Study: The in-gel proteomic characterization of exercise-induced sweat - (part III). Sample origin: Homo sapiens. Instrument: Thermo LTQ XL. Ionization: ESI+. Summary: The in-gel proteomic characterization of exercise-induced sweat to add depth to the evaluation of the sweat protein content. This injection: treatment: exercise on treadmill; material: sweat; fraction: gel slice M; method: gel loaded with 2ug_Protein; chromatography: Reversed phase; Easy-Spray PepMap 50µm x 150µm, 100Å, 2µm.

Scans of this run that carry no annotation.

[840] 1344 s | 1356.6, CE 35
1) m/z 473.3 intensité 20
2) m/z 748.4 intensité 16
3) m/z 981.5 intensité 17
4) m/z 999.4 intensité 23
5) m/z 1021.5 intensité 16
6) m/z 1092.6 intensité 27
7) m/z 1095.4 intensité 17
8) m/z 1096.4 intensité 16
9) m/z 1113.5 intensité 33
10) m/z 1265.6 intensité 32
11) m/z 1321.7 intensité 18
12) m/z 1338.0 intensité 15
13) m/z 1338.6 intensité 100
14) m/z 1339.6 intensité 40

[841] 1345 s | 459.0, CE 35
1) m/z 248.2 intensité 5
2) m/z 250.0 intensité 13
3) m/z 266.1 intensité 7
4) m/z 331.1 intensité 9
5) m/z 339.1 intensité 52
6) m/z 349.2 intensité 5
7) m/z 352.1 intensité 32
8) m/z 365.2 intensité 4
9) m/z 383.0 intensité 100
10) m/z 401.2 intensité 4
11) m/z 440.1 intensité 14
12) m/z 441.2 intensité 39
13) m/z 442.1 intensité 50
14) m/z 450.2 intensité 4

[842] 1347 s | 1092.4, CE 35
1) m/z 358.4 intensité 27
2) m/z 473.3 intensité 57
3) m/z 505.3 intensité 35
4) m/z 735.2 intensité 26
5) m/z 748.5 intensité 28
6) m/z 814.5 intensité 29
7) m/z 832.5 intensité 57
8) m/z 849.5 intensité 58
9) m/z 861.4 intensité 51
10) m/z 1001.7 intensité 53
11) m/z 1057.7 intensité 25
12) m/z 1073.9 intensité 30
13) m/z 1074.6 intensité 100
14) m/z 1075.6 intensité 76

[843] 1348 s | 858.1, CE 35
1) m/z 647.1 intensité 18
2) m/z 729.1 intensité 19
3) m/z 743.4 intensité 20
4) m/z 753.5 intensité 18
5) m/z 759.3 intensité 35
6) m/z 760.3 intensité 24
7) m/z 808.5 intensité 21
8) m/z 815.0 intensité 26
9) m/z 815.7 intensité 28
10) m/z 824.8 intensité 18
11) m/z 837.1 intensité 43
12) m/z 839.5 intensité 100
13) m/z 840.5 intensité 97
14) m/z 841.5 intensité 28

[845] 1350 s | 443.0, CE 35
1) m/z 156.0 intensité 6
2) m/z 178.1 intensité 3
3) m/z 200.0 intensité 37
4) m/z 232.0 intensité 10
5) m/z 234.1 intensité 4
6) m/z 265.1 intensité 33
7) m/z 266.1 intensité 100
8) m/z 323.0 intensité 18
9) m/z 334.1 intensité 3
10) m/z 336.0 intensité 13
11) m/z 384.1 intensité 2
12) m/z 424.6 intensité 4
13) m/z 425.4 intensité 17
14) m/z 426.2 intensité 41

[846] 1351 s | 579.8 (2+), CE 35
1) m/z 216.0 intensité 8
2) m/z 463.4 intensité 2
3) m/z 472.4 intensité 100
4) m/z 473.1 intensité 2
5) m/z 476.4 intensité 6
6) m/z 538.3 intensité 2
7) m/z 555.3 intensité 3
8) m/z 562.2 intensité 5
9) m/z 571.0 intensité 2
10) m/z 571.6 intensité 4
11) m/z 604.5 intensité 9
12) m/z 683.4 intensité 2
13) m/z 717.6 intensité 6
14) m/z 943.6 intensité 63

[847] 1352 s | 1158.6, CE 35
1) m/z 468.5 intensité 4
2) m/z 717.5 intensité 42
3) m/z 926.6 intensité 6
4) m/z 943.6 intensité 15
5) m/z 1019.3 intensité 7
6) m/z 1040.6 intensité 10
7) m/z 1096.7 intensité 6
8) m/z 1097.7 intensité 5
9) m/z 1110.8 intensité 3
10) m/z 1114.7 intensité 100
11) m/z 1123.7 intensité 3
12) m/z 1128.7 intensité 5
13) m/z 1140.7 intensité 40
14) m/z 1141.7 intensité 17

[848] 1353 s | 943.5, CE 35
1) m/z 340.3 intensité 4
2) m/z 468.2 intensité 8
3) m/z 620.4 intensité 4
4) m/z 699.6 intensité 4
5) m/z 717.6 intensité 100
6) m/z 733.5 intensité 4
7) m/z 751.5 intensité 6
8) m/z 883.6 intensité 4
9) m/z 899.7 intensité 20
10) m/z 907.7 intensité 15
11) m/z 908.6 intensité 5
12) m/z 913.6 intensité 4
13) m/z 925.7 intensité 39
14) m/z 926.6 intensité 27

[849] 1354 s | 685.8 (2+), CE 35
1) m/z 473.4 intensité 21
2) m/z 518.3 intensité 15
3) m/z 553.8 intensité 49
4) m/z 588.3 intensité 29
5) m/z 667.5 intensité 28
6) m/z 668.3 intensité 17
7) m/z 677.0 intensité 23
8) m/z 748.4 intensité 22
9) m/z 762.4 intensité 100
10) m/z 763.8 intensité 17
11) m/z 861.5 intensité 19
12) m/z 875.5 intensité 62
13) m/z 1035.6 intensité 63
14) m/z 1106.5 intensité 75

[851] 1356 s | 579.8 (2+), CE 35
1) m/z 216.0 intensité 8
2) m/z 463.5 intensité 3
3) m/z 472.4 intensité 100
4) m/z 473.0 intensité 3
5) m/z 476.4 intensité 7
6) m/z 555.3 intensité 3
7) m/z 561.8 intensité 3
8) m/z 562.4 intensité 3
9) m/z 570.7 intensité 2
10) m/z 571.4 intensité 4
11) m/z 604.4 intensité 9
12) m/z 683.5 intensité 2
13) m/z 717.6 intensité 6
14) m/z 943.6 intensité 64

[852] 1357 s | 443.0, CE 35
1) m/z 156.0 intensité 6
2) m/z 178.0 intensité 3
3) m/z 200.0 intensité 34
4) m/z 227.1 intensité 4
5) m/z 232.1 intensité 11
6) m/z 234.1 intensité 3
7) m/z 265.0 intensité 26
8) m/z 266.0 intensité 100
9) m/z 323.0 intensité 14
10) m/z 336.1 intensité 11
11) m/z 384.0 intensité 3
12) m/z 424.2 intensité 7
13) m/z 425.2 intensité 20
14) m/z 426.1 intensité 44

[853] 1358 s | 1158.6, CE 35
1) m/z 468.3 intensité 5
2) m/z 587.5 intensité 3
3) m/z 717.5 intensité 41
4) m/z 926.7 intensité 6
5) m/z 943.7 intensité 15
6) m/z 1019.1 intensité 3
7) m/z 1040.7 intensité 10
8) m/z 1096.7 intensité 7
9) m/z 1097.7 intensité 4
10) m/z 1114.8 intensité 100
11) m/z 1122.7 intensité 3
12) m/z 1128.7 intensité 4
13) m/z 1140.7 intensité 40
14) m/z 1141.7 intensité 17
